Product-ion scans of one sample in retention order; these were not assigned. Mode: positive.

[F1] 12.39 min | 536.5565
Peak m/z|RelativeIntensity
130.0519|249
217.0283|178
266.0980|378
279.3112|515
280.3336|258
299.2152|191
318.9642|226
319.9580|182
321.0307|226
381.9910|209
393.4086|187
402.1402|218
409.3968|209
449.0990|191
456.0356|195
466.3253|182
468.4685|182
472.0471|182
492.7826|275
492.8077|329
494.7610|173
498.5495|213
533.7019|204
533.8389|999
534.1251|178
534.6193|164
534.8473|702

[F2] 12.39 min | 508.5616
Peak m/z|RelativeIntensity
228.0717|538
240.1968|439
244.9372|516
271.2977|593
275.3061|494
290.2818|395
327.3593|571
355.3920|417
402.9857|417
423.3555|571
431.5309|450
437.4548|670
439.4866|406
443.5226|736
451.4899|406
464.7398|461
471.3424|417
487.5874|406
505.5819|615
505.7842|549
506.5436|505
506.5956|395
506.7871|626
506.8194|999

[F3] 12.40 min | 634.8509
Peak m/z|RelativeIntensity
159.0438|349
175.2021|114
227.0659|999
228.0687|89
245.2301|100
253.9983|89
263.2958|98
266.0949|112
305.3689|110
341.3261|102
353.4283|100
363.1096|619
363.1609|104
364.1143|98
365.1362|98
431.1274|609
432.1400|108
433.2446|98
453.6963|96
499.1467|247
567.1609|89
567.5829|96
569.5989|181
570.6015|195
599.1833|91
631.8051|166
632.7315|116
632.8191|108

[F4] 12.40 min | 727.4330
Peak m/z|RelativeIntensity
146.1409|250
159.0428|261
169.1839|312
179.1608|307
219.0300|397
246.2912|250
247.2543|278
287.3095|250
311.3674|261
362.4329|301
363.1111|397
372.3340|290
373.4180|267
409.4733|295
431.1345|255
498.5717|301
499.1453|312
516.3649|267
593.1469|284
657.6859|392
671.7411|454
679.8962|806
683.7872|261
685.7875|999
686.7816|778
687.7870|381
699.8590|255
725.8899|500

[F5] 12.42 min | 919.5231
Peak m/z|RelativeIntensity
159.0451|268
227.0681|326
431.1205|284
466.7652|305
515.4910|527
537.5153|268
549.5315|334
565.5145|289
575.5417|297
576.5583|297
579.4993|268
580.5543|326
591.5439|368
593.5463|297
594.5306|565
595.5466|443
607.5538|381
609.5596|360
624.5611|276
639.6082|326
640.5755|280
641.5775|999
642.5712|309
659.6107|481
677.6319|280
720.6940|289
917.0378|259
918.0072|836

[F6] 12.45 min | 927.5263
Peak m/z|RelativeIntensity
132.1250|42
136.1759|38
162.1432|41
187.1261|45
202.2328|39
203.2060|38
227.0604|41
319.3797|64
320.3837|44
390.3559|39
397.3919|41
461.4789|49
508.8344|52
523.4962|40
553.5570|39
557.4915|39
572.5087|51
573.5243|999
574.5292|314
575.5282|144
589.5157|51
648.5651|48
649.5704|82
655.6172|39
823.3113|41
859.9561|51
925.2780|50
925.3217|48

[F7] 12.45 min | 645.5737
Peak m/z|RelativeIntensity
108.1319|439
177.2075|258
203.2475|340
207.1931|697
229.1846|247
235.2409|384
237.1022|286
265.3165|241
266.1050|313
275.2924|302
303.3080|236
303.3461|253
317.3593|269
318.3737|286
379.3723|241
385.4535|269
417.5054|280
447.4057|241
487.6540|362
493.5225|258
575.3348|241
579.6113|247
596.7787|286
599.7780|340
642.7523|999
643.6634|379
643.7510|280
643.8224|428

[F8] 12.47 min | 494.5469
Peak m/z|RelativeIntensity
141.1884|136
159.0253|178
171.2117|136
175.1910|170
227.0476|999
244.2082|151
244.2797|238
245.0394|178
290.9275|140
318.9225|216
323.2920|159
361.0944|140
363.0736|235
391.2958|170
394.0846|144
425.3291|182
427.4514|167
451.4882|186
452.6671|257
455.5068|329
463.5545|140
463.9772|155
467.7339|170
491.4174|151
491.5080|155
491.6824|197
492.5062|178
492.7559|280

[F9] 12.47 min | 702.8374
Peak m/z|RelativeIntensity
107.1350|101
109.1450|111
157.1908|107
159.0299|311
227.0484|588
261.2630|225
295.0624|180
303.3204|225
304.3206|132
309.3721|107
343.3703|118
363.0790|332
373.4315|122
374.4316|258
409.4008|105
424.3116|115
431.0930|999
468.5480|105
496.0732|107
499.1126|134
566.5428|107
567.1204|254
653.8176|134
655.8285|149
683.8196|111
699.6908|162
699.7816|210
700.7100|141

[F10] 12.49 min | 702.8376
Peak m/z|RelativeIntensity
159.0217|166
173.1211|98
190.1625|98
227.0325|547
228.0462|110
261.2354|106
262.2841|125
263.2893|127
275.2680|98
276.2034|100
303.3015|615
304.3058|138
362.3117|98
363.0601|551
373.4041|140
431.0706|999
499.0880|199
567.0928|373
583.6740|98
635.0963|119
637.7142|136
639.6362|136
655.8010|134
656.7949|95
699.6377|104
699.7620|210
700.7453|157
700.8051|138

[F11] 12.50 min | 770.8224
Peak m/z|RelativeIntensity
105.1089|75
122.1403|75
159.0205|350
200.1697|75
227.0340|999
228.0377|81
266.0532|101
289.2794|91
303.2641|84
343.3080|76
347.3473|92
363.0592|282
363.3876|75
391.3654|233
399.3514|75
415.4683|73
431.0675|130
433.5286|72
447.4355|78
499.0784|258
500.0751|98
567.0969|190
571.3614|75
575.6038|78
635.1193|106
637.1178|106
703.1283|83
767.8312|89

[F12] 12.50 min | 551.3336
Peak m/z|RelativeIntensity
129.0948|329
129.1107|342
130.0374|274
146.8314|281
155.1219|397
156.1301|281
171.1338|274
199.1644|308
217.1811|356
227.0312|479
275.9818|281
297.0567|274
299.3116|301
381.4326|329
464.6775|589
472.5399|445
481.3959|294
481.4343|999
482.4362|301
485.4521|287
503.4191|301
506.4449|294
514.5853|369
534.7460|308
548.5306|404
548.7874|431
549.4976|397
549.5435|719

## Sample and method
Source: Cyanobacteria
Instrument: maXis
Preparation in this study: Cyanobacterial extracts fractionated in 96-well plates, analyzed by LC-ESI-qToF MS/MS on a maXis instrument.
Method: LC-ESI-qToF MS/MS, maXis
Project: Cyanobacteria
MassIVE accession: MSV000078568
